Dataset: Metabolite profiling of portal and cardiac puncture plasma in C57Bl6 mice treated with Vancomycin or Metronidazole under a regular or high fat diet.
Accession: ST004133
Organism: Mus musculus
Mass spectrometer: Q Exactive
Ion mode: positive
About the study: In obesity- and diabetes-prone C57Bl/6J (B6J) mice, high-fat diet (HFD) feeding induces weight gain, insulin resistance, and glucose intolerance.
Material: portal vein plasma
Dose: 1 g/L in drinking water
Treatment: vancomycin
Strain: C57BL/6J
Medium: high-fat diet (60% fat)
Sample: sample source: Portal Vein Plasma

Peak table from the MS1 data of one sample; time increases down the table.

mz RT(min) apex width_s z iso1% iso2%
184.059 4.25 5.3e5 18 - - -
369.349 4.25 3.6e5 1 1 31 -
713.061 4.25 1.9e6 47 - - -
169.035 4.25 1.1e6 1 - - -
217.103 4.25 6.8e5 8 - - -
204.086 4.25 6.3e5 10 - - -
342.042 4.25 5.5e5 31 - - -
202.070 4.25 4.5e5 12 - - -
442.057 4.25 4.1e5 33 - - -
271.091 4.25 4.0e5 10 - - -
154.060 4.25 3.7e5 10 - - -
164.037 4.25 3.2e5 6 - - -
450.045 4.25 2.9e5 30 - - -
146.055 4.25 1.8e5 2 - - -
95.012 4.25 1.7e5 7 - - -
209.055 4.26 1.6e6 10 1 10 -
715.058 4.26 1.5e6 47 1 9 60
340.045 4.26 1.4e6 32 - - -
216.085 4.26 1.2e6 13 - - -
446.051 4.26 1.1e6 48 - - -
444.054 4.26 1.0e6 45 - - -
709.067 4.26 7.7e5 48 - - -
497.057 4.26 6.2e5 43 - - -
285.045 4.26 6.2e5 29 - - -
393.048 4.26 4.5e5 31 - - -
283.048 4.26 3.9e5 20 - - -
264.088 4.26 2.8e5 9 - - -
495.060 4.26 2.6e5 24 - - -
395.045 4.26 2.2e5 33 - - -
286.101 4.26 1.9e5 10 - - -
389.054 4.26 1.9e5 32 - - -
499.054 4.26 7.4e5 33 - - -
198.075 4.26 2.7e5 10 - - -
246.078 4.27 6.9e5 9 - - -
155.044 4.27 6.2e5 8 1 8 -
391.051 4.27 4.7e5 33 - - -
212.148 4.27 4.3e5 11 1 10 -
287.042 4.27 3.6e5 31 - - -
133.085 4.27 2.8e5 8 - - -
248.093 4.27 3.6e5 8 - - -
374.090 4.27 1.7e5 7 - - -
179.044 4.28 4.4e5 10 1 7 -
166.049 4.28 1.8e5 9 - - -
336.051 4.30 8.3e5 32 - - -
338.048 4.31 1.6e6 32 - - -
186.075 4.31 5.5e5 10 - - -
168.065 4.31 2.3e5 9 - - -
181.037 4.31 1.8e5 29 - - -
138.054 4.32 7.5e5 9 - - -
286.074 4.34 8.7e5 8 - - -
179.040 4.34 5.3e5 28 - - -
712.062 4.34 2.0e5 28 - - -
170.032 4.34 1.7e5 9 - - -
100.075 4.35 3.0e5 22 - - -
130.060 4.35 8.4e5 3 - - -
210.061 4.35 7.4e5 7 1 8 -
177.043 4.35 5.3e5 29 - - -
222.147 4.35 2.1e5 6 - - -
170.038 4.38 6.6e5 9 1 12 -
118.086 4.38 2.5e5 6 - - -
463.340 4.38 1.9e5 9 2 55 -
130.060 4.38 1.1e6 2 1 5 -
492.361 4.38 1.8e5 9 2 53 -
714.059 4.39 2.1e5 29 - - -
127.111 4.39 1.7e5 12 - - -
270.189 4.40 2.3e5 6 - - -
153.040 4.40 8.9e5 9 1 6 -
285.081 4.40 4.6e5 10 - - -
113.034 4.40 2.5e5 8 - - -
295.090 4.40 2.1e5 8 - - -
150.091 4.40 2.0e5 4 - - -
130.158 4.41 1.4e6 3 - - -
253.163 4.41 5.8e5 7 1 12 -
553.056 4.41 2.0e5 22 - - -
523.114 4.41 1.8e5 3 - - -
302.069 4.41 5.4e5 12 - - -
130.060 4.42 1.2e6 3 - - -
130.158 4.42 1.4e6 2 - - -
74.096 4.43 2.3e6 1 - - -
328.230 4.44 3.6e5 7 1 14 -
552.057 4.44 1.9e5 23 - - -
554.053 4.44 1.8e5 27 - - -
121.071 4.46 1.5e6 5 1 2 -
262.036 4.46 1.9e5 4 - - -
102.066 4.47 1.5e6 5 - - -
130.158 4.47 1.5e6 2 - - -
93.036 4.47 2.5e6 4 1 4 -
74.096 4.47 2.1e6 1 - - -
474.203 4.48 4.9e5 4 - - -
274.120 4.48 3.5e5 6 1 11 7
93.036 4.48 2.6e6 2 - - -
214.154 4.48 2.7e5 4 1 13 -
143.154 4.49 2.1e5 31 - - -
74.096 4.49 2.9e6 2 - - -
386.272 4.50 2.2e5 10 - - -
74.096 4.51 2.6e6 2 1 6 -
79.021 4.51 4.4e5 90 - - -
188.091 4.51 2.0e5 11 - - -
302.069 4.52 7.3e5 9 1 7 -
144.981 4.52 3.9e5 23 - - -
301.072 4.52 2.0e5 9 - - -
239.116 4.52 1.9e5 3 1 13 -
130.158 4.52 2.0e6 3 - - -
550.626 4.52 2.1e5 3 1 44 12
130.049 4.55 9.9e5 1 - - -
514.374 4.55 1.7e5 9 - - -
485.353 4.56 1.7e5 9 1 24 -
130.158 4.57 2.2e6 2 - - -
146.980 4.58 2.4e5 23 - - -
190.070 4.60 1.5e6 8 - - -
176.054 4.60 6.6e5 6 - - -
85.028 4.60 5.6e5 9 - - -
140.106 4.60 4.9e5 11 - - -
172.059 4.60 3.7e5 8 - - -
158.044 4.60 2.9e5 7 - - -
74.096 4.60 3.1e6 4 - - -
130.158 4.60 2.3e6 2 - - -
83.060 4.60 7.6e5 11 - - -
139.122 4.60 2.4e5 15 - - -
130.049 4.61 1.4e6 4 - - -
134.044 4.61 3.3e5 6 - - -
122.096 4.61 2.2e5 11 - - -
148.060 4.61 1.8e5 7 - - -
275.068 4.61 2.9e5 5 - - -
332.329 4.62 1.0e6 7 1 24 -
220.018 4.62 5.4e5 8 - - -
276.072 4.62 3.5e5 7 - - -
162.075 4.62 3.4e5 11 - - -
203.052 4.62 2.2e5 8 - - -
222.015 4.62 2.0e5 7 - - -
180.086 4.63 8.6e5 9 1 7 -
163.059 4.63 3.5e5 10 - - -
131.162 4.63 2.1e5 14 - - -
198.096 4.64 1.7e6 8 - - -
304.297 4.64 1.6e6 7 1 22 3
285.088 4.64 5.8e5 9 - - -
145.049 4.64 5.5e5 11 1 9 -
127.038 4.64 4.9e5 11 - - -
137.045 4.64 3.3e5 5 - - -
262.073 4.64 3.2e5 21 1 11 -
171.185 4.64 2.7e5 16 - - -
706.146 4.64 2.6e5 4 1 46 16
97.028 4.64 2.2e5 10 - - -
118.049 4.64 1.9e5 5 - - -
130.158 4.64 2.5e6 5 - - -
261.089 4.64 3.9e5 27 - - -
204.086 4.64 1.7e5 7 - - -
102.127 4.65 8.4e5 14 - - -
228.267 4.65 2.1e5 7 1 23 -
262.178 4.65 5.0e5 12 1 17 -
186.221 4.65 3.8e5 6 - - -
261.129 4.65 1.9e5 9 - - -
385.271 4.66 1.9e5 2 - - -
538.278 4.67 1.6e6 2 1 27 -
531.307 4.67 8.9e5 4 1 28 -
515.312 4.67 5.7e5 2 - - -
483.294 4.67 2.2e5 2 - - -
198.042 4.67 1.9e5 2 - - -
464.280 4.67 2.8e6 3 1 32 4
126.021 4.67 2.2e6 3 - - -
517.327 4.67 1.3e6 3 1 31 -
496.270 4.67 6.0e5 4 1 29 -
500.300 4.67 3.8e5 3 1 46 -
478.259 4.67 2.8e5 3 - - -
361.271 4.67 2.2e5 2 - - -
501.284 4.67 1.8e5 2 - - -
514.280 4.68 9.1e5 3 1 35 -
226.036 4.68 4.9e5 2 - - -
154.016 4.68 2.7e5 1 - - -
450.265 4.68 2.4e5 2 - - -
282.277 4.68 9.0e5 2 1 15 -
337.271 4.68 7.8e5 2 - - -
339.287 4.68 6.0e5 2 1 26 -
536.321 4.68 5.4e5 2 - - -
497.301 4.68 5.0e5 2 - - -
310.308 4.68 2.8e5 2 - - -
168.031 4.69 1.4e6 3 - - -
500.280 4.69 4.7e5 2 - - -
518.291 4.69 5.4e5 3 - - -
594.308 4.70 3.0e6 3 1 34 -
535.329 4.70 1.6e6 3 - - -
558.288 4.70 9.4e5 2 - - -
157.032 4.71 2.4e6 2 - - -
159.879 4.71 2.4e5 2 - - -
159.936 4.72 8.1e5 4 - - -
533.203 4.72 3.7e5 3 - - -
639.761 4.73 8.0e5 2 - - -
139.053 4.73 5.0e5 3 - - -
157.027 4.73 2.2e6 2 - - -
259.073 4.73 9.1e5 6 - - -
697.203 4.73 8.2e5 3 - - -
322.140 4.74 3.6e5 2 - - -
408.224 4.75 4.1e5 3 - - -
159.937 4.76 1.1e6 6 - - -
256.174 4.76 8.8e5 2 - - -
233.062 4.77 5.3e5 2 - - -
533.187 4.77 4.7e5 2 - - -
159.996 4.77 4.2e5 7 - - -
168.064 4.78 9.5e5 1 - - -
284.204 4.78 5.1e5 3 - - -
218.047 4.78 9.1e5 2 - - -
151.096 4.79 5.5e5 2 - - -
161.026 4.79 1.1e6 2 - - -
240.179 4.79 9.8e5 3 - - -
101.003 4.80 2.4e6 7 - - -
151.061 4.80 5.8e5 2 - - -
157.028 4.80 2.0e6 4 - - -
204.055 4.80 1.5e6 8 - - -
239.147 4.81 2.6e6 10 - - -
157.041 4.81 2.0e6 3 - - -
639.757 4.83 8.4e5 4 - - -
639.749 4.83 7.8e5 7 - - -
408.216 4.84 4.2e5 4 - - -
151.061 4.84 3.6e5 5 - - -
83.016 4.85 9.0e5 10 - - -
408.211 4.87 3.5e5 2 - - -
79.039 4.87 1.3e6 2 - - -
616.171 4.87 6.6e5 2 - - -
159.027 4.89 2.3e6 3 - - -
391.099 4.89 6.7e5 7 - - -
163.059 4.89 2.0e6 11 - - -
181.089 4.90 8.3e5 7 - - -
138.042 4.90 5.7e5 2 - - -
271.090 4.91 1.4e6 7 - - -
81.025 4.93 2.9e6 1 - - -
536.321 4.94 3.4e5 2 - - -
159.936 4.95 3.5e5 2 - - -
538.278 4.96 1.7e6 4 1 31 -
290.074 4.96 3.6e5 2 - - -
366.099 4.97 8.4e5 5 - - -
162.075 4.97 9.0e5 10 - - -
200.100 4.97 4.3e5 1 - - -
136.039 4.97 1.4e6 1 - - -
342.137 4.97 3.7e5 1 - - -
219.025 4.97 3.0e5 4 - - -
159.938 4.97 2.7e5 2 - - -
365.103 4.98 5.0e5 2 - - -
256.174 4.98 2.5e5 2 - - -
127.038 4.98 2.7e6 8 - - -
360.147 4.98 7.0e5 2 - - -
144.065 4.98 5.7e5 5 - - -
155.052 4.98 2.1e5 2 - - -
97.028 4.99 2.0e6 4 - - -
244.078 4.99 9.1e5 8 - - -
109.028 4.99 5.9e5 5 - - -
344.080 4.99 5.1e5 4 - - -
325.111 4.99 3.0e5 2 - - -
410.048 4.99 2.1e5 3 - - -
204.085 4.99 3.9e5 3 - - -
126.021 4.99 1.9e5 3 - - -
154.049 5.00 2.3e6 5 - - -
168.065 5.00 2.2e5 2 - - -
99.043 5.00 2.2e5 3 - - -
269.086 5.00 6.0e5 5 - - -
651.529 5.00 4.8e5 3 1 52 -
177.065 5.00 3.5e5 3 - - -
146.052 5.00 2.4e5 2 - - -
154.068 5.01 2.3e6 5 1 4 -
136.039 5.01 1.2e6 4 - - -
625.514 5.01 9.1e5 3 1 51 -
617.175 5.02 1.7e5 3 - - -
137.045 5.03 2.2e6 2 - - -
227.149 5.03 7.5e5 4 - - -
623.498 5.03 3.3e5 2 - - -
613.514 5.03 2.9e5 2 - - -
599.499 5.05 3.0e6 3 1 43 -
533.323 5.05 2.4e6 3 1 29 -
481.278 5.05 6.2e5 3 - - -
275.991 5.05 2.4e5 3 - - -
114.091 5.05 2.2e5 2 - - -
532.366 5.05 1.9e5 2 - - -
74.096 5.05 1.3e6 2 - - -
516.296 5.05 9.6e5 3 1 35 -
538.278 5.05 3.1e5 3 1 51 -
630.549 5.05 4.3e5 2 - - -
499.289 5.05 3.5e5 3 - - -
551.392 5.05 3.0e5 2 2 52 -
141.000 5.07 4.2e5 71 - - -
580.412 5.07 1.8e5 2 - - -
168.122 5.07 1.7e5 51 - - -
601.515 5.07 8.9e5 3 1 43 -
474.324 5.07 2.4e5 6 1 43 -
660.466 5.07 1.9e5 3 2 70 -
603.531 5.08 2.1e6 3 1 44 15
522.371 5.08 2.1e5 5 - - -
466.173 5.09 2.9e5 3 - - -
268.102 5.09 1.2e6 5 1 15 -
81.025 5.09 8.4e5 2 - - -
577.515 5.10 3.0e5 3 - - -
172.096 5.10 2.8e5 8 - - -
631.445 5.10 2.8e5 6 2 64 -
575.499 5.10 1.6e6 3 1 42 -
152.056 5.10 4.8e5 5 - - -
493.350 5.10 1.8e5 8 2 51 -
202.052 5.11 3.1e5 4 - - -
74.096 5.11 1.9e6 4 - - -
301.137 5.11 2.9e5 5 - - -
190.106 5.12 3.0e5 7 - - -
240.151 5.12 1.7e5 18 - - -
602.425 5.12 4.0e5 6 2 54 -
226.127 5.12 3.3e5 6 - - -
81.025 5.13 5.9e5 1 - - -
711.498 5.13 1.7e5 4 1 45 -
391.099 5.14 7.9e5 3 1 13 -
159.030 5.14 2.8e5 12 - - -
390.102 5.14 2.1e5 4 - - -
307.024 5.14 4.7e5 5 1 5 -
416.283 5.15 3.3e5 7 1 24 -
263.072 5.15 7.7e5 12 - - -
85.039 5.15 2.3e5 24 - - -
239.147 5.16 1.3e6 24 - - -
80.020 5.16 2.0e6 5 - - -
256.174 5.16 5.6e5 22 - - -
328.230 5.17 4.6e5 6 - - -
573.404 5.17 3.1e5 8 2 88 -
283.173 5.17 1.2e6 7 1 15 -
83.060 5.17 9.0e5 26 - - -
166.071 5.17 4.3e5 5 - - -
74.096 5.18 2.4e6 4 - - -
300.199 5.18 2.4e6 8 - - -
298.112 5.18 1.3e6 6 1 11 -
682.477 5.18 2.9e5 6 - - -
217.103 5.18 1.7e5 19 - - -
358.241 5.18 2.8e5 5 - - -
305.155 5.18 2.0e5 7 - - -
195.122 5.19 1.5e6 70 - - -
544.384 5.19 3.3e5 7 1 9 -
284.205 5.19 3.7e5 21 - - -
682.979 5.19 1.7e5 7 - - -
301.203 5.19 3.8e5 7 1 10 -
79.014 5.20 1.9e5 3 - - -
544.886 5.20 1.8e5 6 - - -
74.096 5.20 2.5e6 2 - - -
320.094 5.21 2.6e5 5 - - -
280.148 5.21 3.0e6 7 - - -
235.091 5.21 6.5e5 7 1 15 -
103.050 5.22 7.6e5 8 - - -
653.458 5.22 3.2e5 8 2 68 -
86.096 5.23 2.3e5 2 - - -
74.096 5.24 2.6e6 2 - - -
130.060 5.24 4.3e5 27 - - -
80.020 5.25 1.4e6 3 - - -
81.025 5.25 3.9e5 2 - - -
624.437 5.25 3.0e5 8 1 33 -
273.046 5.26 1.4e6 8 - - -
137.045 5.26 5.0e5 6 - - -
238.092 5.26 4.1e5 6 - - -
281.152 5.26 3.1e5 7 - - -
259.077 5.26 1.8e5 7 - - -
240.179 5.26 3.9e5 66 - - -
74.096 5.27 2.8e6 1 - - -
130.158 5.27 9.9e5 14 - - -
624.938 5.27 2.2e5 7 1 13 -
515.363 5.28 1.7e5 5 2 66 -
260.073 5.28 8.1e5 7 - - -
257.111 5.30 3.4e5 5 1 19 -
595.417 5.30 2.9e5 8 - - -
80.020 5.30 1.2e6 2 - - -
216.084 5.31 6.9e5 75 - - -
595.919 5.31 1.9e5 8 - - -
550.626 5.32 7.5e5 4 1 42 9
342.137 5.32 3.0e5 1 - - -
704.491 5.32 2.1e5 7 - - -
80.020 5.33 1.0e6 4 - - -
675.972 5.33 2.1e5 8 2 51 -
158.026 5.34 1.1e6 75 - - -
233.062 5.34 1.1e6 7 1 10 -
566.397 5.34 2.6e5 7 2 58 -
675.470 5.35 2.4e5 8 1 45 -
518.351 5.35 1.7e5 5 - - -
522.594 5.36 1.7e5 4 - - -
79.027 5.38 1.8e5 4 - - -
74.096 5.39 2.9e6 8 - - -
190.049 5.39 1.0e6 3 1 11 -
196.153 5.39 3.1e5 23 - - -
364.119 5.39 2.2e5 1 - - -
245.073 5.39 1.9e5 10 - - -
646.450 5.40 2.8e5 8 2 66 -
244.060 5.40 2.8e5 6 - - -
173.077 5.40 1.8e5 19 - - -
74.096 5.41 3.0e6 1 - - -
135.101 5.41 2.4e5 66 - - -
296.043 5.41 2.2e5 20 - - -
220.062 5.42 2.9e5 7 - - -
211.043 5.42 2.7e5 8 - - -
203.034 5.42 3.3e5 4 1 11 -
460.309 5.42 2.3e5 6 - - -
130.049 5.42 1.9e5 10 - - -
223.964 5.43 1.8e5 5 - - -
74.096 5.43 2.9e6 5 - - -
244.077 5.44 3.0e6 5 1 9 -
219.009 5.44 3.8e5 5 - - -
364.118 5.44 2.5e5 1 - - -
81.025 5.44 2.3e5 2 - - -
144.008 5.44 1.8e5 5 - - -
183.112 5.44 5.5e5 5 - - -
617.429 5.45 2.2e5 9 2 70 -
120.011 5.45 3.1e5 5 - - -
226.109 5.45 2.6e5 5 - - -
260.051 5.46 1.8e5 5 - - -
